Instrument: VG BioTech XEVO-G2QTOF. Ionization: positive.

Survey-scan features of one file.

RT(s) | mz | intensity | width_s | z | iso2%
766 | 931.545 | 8.6e2 | 0 | - | -
766 | 202.997 | 8.1e2 | 1 | - | -
766 | 953.584 | 7.9e2 | 0 | - | -
766 | 132.532 | 7.0e2 | 1 | - | -
766 | 167.011 | 6.3e2 | 2 | - | -
766 | 1109.555 | 5.8e2 | 1 | 1 | -
766 | 946.601 | 5.6e2 | 1 | - | -
766 | 959.590 | 5.5e2 | 1 | - | -
766 | 1250.677 | 5.3e2 | 0 | - | -
766 | 106.087 | 5.0e2 | 1 | - | -
766 | 728.518 | 4.4e2 | 1 | - | -
766 | 847.438 | 3.8e2 | 1 | - | -
766 | 794.542 | 3.7e2 | 1 | - | -
766 | 754.533 | 9.1e2 | 1 | - | -
766 | 343.926 | 7.8e2 | 1 | - | -
766 | 976.528 | 7.5e2 | 1 | 1 | 23
766 | 605.482 | 5.7e2 | 1 | - | -
766 | 127.039 | 5.7e2 | 1 | - | -
766 | 147.077 | 5.2e2 | 1 | - | -
766 | 337.141 | 4.8e2 | 1 | - | -
766 | 650.447 | 4.6e2 | 1 | - | -
766 | 179.992 | 4.6e2 | 2 | - | -
766 | 772.545 | 4.1e2 | 1 | 1 | -
766 | 796.535 | 4.0e2 | 1 | - | -
766 | 145.049 | 3.7e2 | 1 | - | -
766 | 611.467 | 7.8e2 | 1 | - | -
766 | 399.042 | 7.4e2 | 1 | - | -
766 | 167.522 | 7.1e2 | 1 | - | -
766 | 784.591 | 6.3e2 | 1 | - | -
766 | 418.740 | 4.4e2 | 2 | - | -
766 | 738.497 | 4.3e2 | 2 | - | -
766 | 578.278 | 4.3e2 | 1 | 2 | -
766 | 236.989 | 4.0e2 | 1 | - | -
766 | 566.266 | 4.0e2 | 1 | - | -
766 | 751.525 | 3.7e2 | 1 | - | -
766 | 587.457 | 3.4e2 | 1 | - | -
766 | 339.018 | 3.3e2 | 1 | - | -
766 | 738.508 | 8.6e2 | 1 | - | -
766 | 279.002 | 5.8e2 | 1 | - | -
766 | 493.254 | 5.4e2 | 1 | 1 | -
766 | 482.321 | 5.3e2 | 1 | - | -
766 | 752.520 | 4.8e2 | 1 | - | -
766 | 382.924 | 3.8e2 | 1 | - | -
766 | 637.369 | 3.6e2 | 2 | - | -
766 | 250.862 | 7.1e2 | 1 | - | -
766 | 564.770 | 6.7e2 | 1 | - | -
766 | 578.290 | 6.4e2 | 1 | - | -
766 | 341.899 | 4.6e2 | 1 | - | -
766 | 660.304 | 4.4e2 | 1 | - | -
766 | 882.475 | 4.4e2 | 1 | - | -
766 | 485.757 | 4.3e2 | 2 | - | -
766 | 335.257 | 9.5e2 | 2 | - | -
766 | 496.256 | 6.0e2 | 2 | - | -
766 | 565.259 | 5.9e2 | 1 | - | -
766 | 339.162 | 5.6e2 | 2 | - | -
766 | 498.253 | 5.6e2 | 1 | - | -
766 | 488.271 | 5.3e2 | 1 | - | -
766 | 109.521 | 5.2e2 | 1 | - | -
766 | 338.157 | 4.9e2 | 0 | - | -
766 | 295.891 | 4.6e2 | 1 | - | -
766 | 419.750 | 3.4e2 | 1 | - | -
766 | 884.486 | 3.3e2 | 1 | - | -
767 | 154.967 | 7.4e2 | 1 | - | -
767 | 182.019 | 5.8e2 | 1 | - | -
767 | 159.006 | 5.0e2 | 1 | - | -
767 | 589.485 | 4.0e2 | 1 | - | -
767 | 751.516 | 3.8e2 | 1 | - | -
767 | 659.302 | 3.8e2 | 1 | - | -
767 | 337.275 | 3.7e2 | 1 | - | -
767 | 658.310 | 3.4e2 | 1 | - | -
767 | 365.130 | 3.4e2 | 2 | - | -
767 | 726.326 | 3.4e2 | 1 | 2 | -
767 | 289.888 | 3.4e2 | 1 | - | -
767 | 739.513 | 3.4e2 | 1 | - | -
767 | 252.858 | 7.1e2 | 1 | - | -
767 | 293.891 | 6.5e2 | 1 | - | -
767 | 333.155 | 5.5e2 | 1 | - | -
767 | 99.512 | 5.5e2 | 1 | - | -
767 | 586.459 | 4.9e2 | 1 | - | -
767 | 759.560 | 4.9e2 | 1 | - | -
767 | 492.703 | 4.1e2 | 1 | - | -
767 | 332.913 | 3.6e2 | 1 | - | -
767 | 190.979 | 3.6e2 | 1 | - | -
767 | 158.986 | 8.4e2 | 2 | - | -
767 | 614.479 | 7.2e2 | 1 | - | -
767 | 138.979 | 6.2e2 | 1 | - | -
767 | 153.959 | 6.2e2 | 2 | - | -
767 | 201.975 | 5.3e2 | 2 | - | -
767 | 406.741 | 4.4e2 | 1 | - | -
767 | 349.127 | 3.9e2 | 1 | - | -
767 | 138.964 | 3.5e2 | 1 | - | -
767 | 181.989 | 7.4e2 | 2 | - | -
767 | 487.268 | 6.3e2 | 1 | - | -
767 | 486.767 | 6.2e2 | 2 | - | -
767 | 180.002 | 6.2e2 | 1 | - | -
767 | 485.257 | 6.1e2 | 1 | - | -
767 | 501.324 | 5.1e2 | 1 | - | -
767 | 117.959 | 5.1e2 | 2 | - | -
767 | 284.908 | 3.4e2 | 1 | - | -
767 | 439.173 | 3.4e2 | 2 | - | -
